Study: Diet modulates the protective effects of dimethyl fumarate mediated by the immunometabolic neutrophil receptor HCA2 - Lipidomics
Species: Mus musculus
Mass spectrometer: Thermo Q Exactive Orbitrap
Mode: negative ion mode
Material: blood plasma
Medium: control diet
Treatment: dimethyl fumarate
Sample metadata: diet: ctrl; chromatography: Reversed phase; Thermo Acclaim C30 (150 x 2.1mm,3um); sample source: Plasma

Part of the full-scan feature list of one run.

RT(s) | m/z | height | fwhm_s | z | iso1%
2201 | 557.834 | 1.1e5 | 7 | - | -
2201 | 551.785 | 9.0e4 | 8 | - | -
2201 | 1092.842 | 8.5e4 | 10 | - | -
2201 | 956.868 | 8.5e4 | 47 | - | -
2201 | 619.772 | 7.1e4 | 6 | - | -
2201 | 779.827 | 6.4e4 | 565 | - | -
2201 | 1676.690 | 4.2e4 | 10 | - | -
2205 | 874.864 | 6.8e5 | 10 | 1 | 7
2205 | 534.926 | 6.6e5 | 10 | 1 | 10
2205 | 942.851 | 6.3e5 | 9 | 1 | 16
2205 | 452.923 | 5.9e5 | 9 | - | -
2205 | 1010.839 | 4.8e5 | 10 | 1 | 13
2205 | 1078.826 | 4.4e5 | 9 | 1 | 25
2205 | 1132.797 | 4.1e5 | 9 | 1 | 24
2205 | 1200.785 | 3.8e5 | 9 | 1 | 29
2205 | 1146.813 | 3.7e5 | 9 | 1 | 22
2205 | 1214.800 | 3.0e5 | 9 | 1 | 22
2205 | 1350.774 | 2.9e5 | 9 | - | -
2205 | 826.854 | 2.9e5 | 9 | - | -
2205 | 1268.770 | 2.9e5 | 9 | - | -
2205 | 1282.788 | 2.9e5 | 9 | - | -
2205 | 1071.817 | 2.8e5 | 10 | - | -
2205 | 969.837 | 2.6e5 | 9 | - | -
2205 | 758.866 | 2.5e5 | 9 | - | -
2205 | 1037.826 | 2.4e5 | 9 | 1 | 13
2205 | 833.862 | 2.4e5 | 9 | - | -
2205 | 1336.758 | 2.3e5 | 9 | - | -
2205 | 935.844 | 2.3e5 | 9 | - | -
2205 | 1105.812 | 2.2e5 | 9 | - | -
2205 | 867.856 | 2.2e5 | 10 | - | -
2205 | 1030.816 | 2.1e5 | 9 | - | -
2205 | 1173.800 | 2.1e5 | 12 | 1 | 47
2205 | 466.938 | 2.1e5 | 10 | - | -
2205 | 976.845 | 2.1e5 | 10 | - | -
2205 | 901.850 | 2.0e5 | 9 | 2 | 54
2205 | 384.935 | 2.0e5 | 9 | - | -
2205 | 1404.747 | 2.0e5 | 9 | - | -
2205 | 799.868 | 2.0e5 | 9 | - | -
2205 | 962.829 | 1.9e5 | 9 | - | -
2205 | 1139.806 | 1.9e5 | 9 | - | -
2205 | 1044.832 | 1.9e5 | 12 | - | -
2205 | 1003.831 | 1.9e5 | 9 | - | -
2205 | 1418.763 | 1.8e5 | 9 | - | -
2205 | 765.874 | 1.7e5 | 10 | - | -
2205 | 894.842 | 1.7e5 | 10 | - | -
2205 | 1207.795 | 1.6e5 | 10 | - | -
2205 | 690.879 | 1.6e5 | 10 | - | -
2205 | 888.881 | 1.5e5 | 10 | - | -
2205 | 1486.751 | 1.5e5 | 13 | - | -
2205 | 1166.790 | 1.5e5 | 9 | - | -
2205 | 1309.773 | 1.5e5 | 9 | 1 | 45
2205 | 316.947 | 1.5e5 | 14 | - | -
2205 | 731.881 | 1.4e5 | 10 | - | -
2205 | 752.905 | 1.4e5 | 99 | - | -
2205 | 1472.736 | 1.4e5 | 10 | 1 | 62
2205 | 684.917 | 1.4e5 | 14 | - | -
2205 | 970.339 | 1.3e5 | 9 | - | -
2205 | 616.929 | 1.3e5 | 10 | - | -
2205 | 458.001 | 1.2e5 | 9 | - | -
2205 | 1106.312 | 1.2e5 | 7 | - | -
2205 | 697.886 | 1.0e5 | 10 | - | -
2205 | 1242.784 | 9.9e4 | 14 | - | -
2205 | 1024.857 | 9.7e4 | 12 | - | -
2205 | 1228.814 | 9.7e4 | 9 | - | -
2205 | 1031.318 | 8.9e4 | 10 | - | -
2205 | 916.853 | 8.8e4 | 16 | - | -
2205 | 1072.318 | 8.7e4 | 11 | - | -
2205 | 1540.726 | 8.5e4 | 9 | - | -
2205 | 1411.758 | 8.3e4 | 9 | - | -
2205 | 997.323 | 8.3e4 | 10 | 2 | 175
2205 | 908.858 | 8.0e4 | 10 | - | -
2205 | 1106.801 | 7.7e4 | 10 | - | -
2205 | 840.870 | 7.7e4 | 10 | - | -
2205 | 970.828 | 7.4e4 | 14 | - | -
2205 | 548.942 | 7.2e4 | 66 | - | -
2205 | 532.020 | 6.8e4 | 18 | - | -
2205 | 1608.709 | 6.7e4 | 14 | - | -
2205 | 736.829 | 5.9e4 | 14 | - | -
2205 | 398.950 | 5.6e4 | 12 | - | -
2205 | 606.038 | 5.5e4 | 10 | - | -
2205 | 1160.829 | 5.4e4 | 21 | - | -
2205 | 1425.757 | 4.9e4 | 9 | - | -
2205 | 1272.763 | 4.7e4 | 10 | - | -
2205 | 772.883 | 4.6e4 | 13 | - | -
2205 | 1494.744 | 4.4e4 | 10 | - | -
2205 | 1052.829 | 4.4e4 | 12 | - | -
2207 | 329.030 | 2.9e5 | 7 | - | -
2207 | 383.982 | 1.1e5 | 12 | - | -
2207 | 902.838 | 8.5e4 | 17 | - | -
2207 | 560.903 | 8.2e4 | 12 | - | -
2207 | 780.877 | 6.2e4 | 18 | - | -
2207 | 486.987 | 6.2e4 | 7 | - | -
2207 | 554.975 | 5.6e4 | 7 | - | -
2207 | 1294.758 | 5.3e4 | 12 | - | -
2207 | 848.865 | 5.2e4 | 13 | - | -
2207 | 984.842 | 4.8e4 | 18 | - | -
2209 | 694.863 | 2.7e5 | 5 | - | -
2209 | 762.850 | 2.6e5 | 7 | - | -
2209 | 626.875 | 2.4e5 | 7 | - | -
2209 | 850.902 | 5.9e4 | 10 | - | -
2209 | 782.915 | 4.7e4 | 12 | - | -
2209 | 808.842 | 3.8e4 | 13 | - | -
2211 | 698.874 | 1.3e5 | 15 | - | -
2211 | 766.861 | 1.2e5 | 16 | - | -
2211 | 834.849 | 1.0e5 | 8 | - | -
2211 | 630.887 | 1.0e5 | 16 | - | -
2211 | 712.890 | 6.1e4 | 12 | - | -
2211 | 944.816 | 4.3e4 | 16 | - | -
2211 | 644.903 | 4.0e4 | 8 | - | -
2211 | 562.899 | 3.9e4 | 10 | - | -
2211 | 876.834 | 3.7e4 | 6 | - | -
2212 | 997.875 | 3.9e4 | 7 | - | -
2215 | 343.995 | 5.8e5 | 11 | 1 | 10
2215 | 674.726 | 5.2e5 | 5 | - | -
2215 | 366.869 | 4.5e5 | 5 | - | -
2215 | 688.742 | 3.8e5 | 5 | - | -
2215 | 553.804 | 3.5e5 | 5 | - | -
2215 | 502.780 | 3.3e5 | 5 | - | -
2215 | 497.813 | 3.0e5 | 5 | - | -
2215 | 660.710 | 2.9e5 | 5 | - | -
2215 | 539.788 | 2.8e5 | 5 | - | -
2215 | 526.816 | 2.6e5 | 7 | - | -
2215 | 496.790 | 2.4e5 | 5 | - | -
2215 | 571.850 | 2.1e5 | 5 | 1 | 18
2215 | 567.820 | 2.0e5 | 7 | - | -
2215 | 479.803 | 2.0e5 | 5 | - | -
2215 | 557.834 | 1.9e5 | 5 | - | -
2215 | 413.792 | 1.8e5 | 5 | - | -
2215 | 510.805 | 1.7e5 | 7 | - | -
2215 | 467.786 | 1.6e5 | 5 | - | -
2215 | 483.834 | 1.6e5 | 7 | - | -
2215 | 366.906 | 1.5e5 | 5 | 1 | 16
2215 | 672.730 | 1.4e5 | 5 | - | -
2215 | 481.802 | 1.4e5 | 5 | - | -
2215 | 670.732 | 1.3e5 | 5 | - | -
2215 | 497.850 | 1.3e5 | 7 | - | -
2215 | 567.855 | 1.2e5 | 5 | - | -
2215 | 553.839 | 1.2e5 | 5 | - | -
2215 | 585.866 | 1.1e5 | 8 | - | -
2215 | 380.885 | 1.1e5 | 7 | - | -
2215 | 420.842 | 1.1e5 | 7 | - | -
2215 | 463.769 | 8.5e4 | 7 | - | -
2215 | 350.859 | 8.3e4 | 7 | - | -
2215 | 537.769 | 8.2e4 | 5 | - | -
2215 | 394.891 | 7.0e4 | 11 | - | -
2215 | 434.857 | 6.0e4 | 5 | - | -
2215 | 569.855 | 4.7e4 | 7 | - | -
2215 | 300.005 | 4.1e4 | 11 | - | -
2217 | 465.788 | 2.3e5 | 5 | - | -
2217 | 656.716 | 1.3e5 | 5 | - | -
2217 | 684.749 | 8.1e4 | 7 | - | -
2217 | 493.819 | 7.7e4 | 7 | - | -
2217 | 507.799 | 6.6e4 | 5 | - | -
2217 | 475.809 | 4.9e4 | 5 | - | -
2217 | 461.794 | 4.2e4 | 7 | - | -
2233 | 483.800 | 6.1e4 | 7 | - | -
2233 | 500.788 | 3.7e4 | 5 | - | -
2235 | 469.784 | 6.4e4 | 7 | 1 | 12
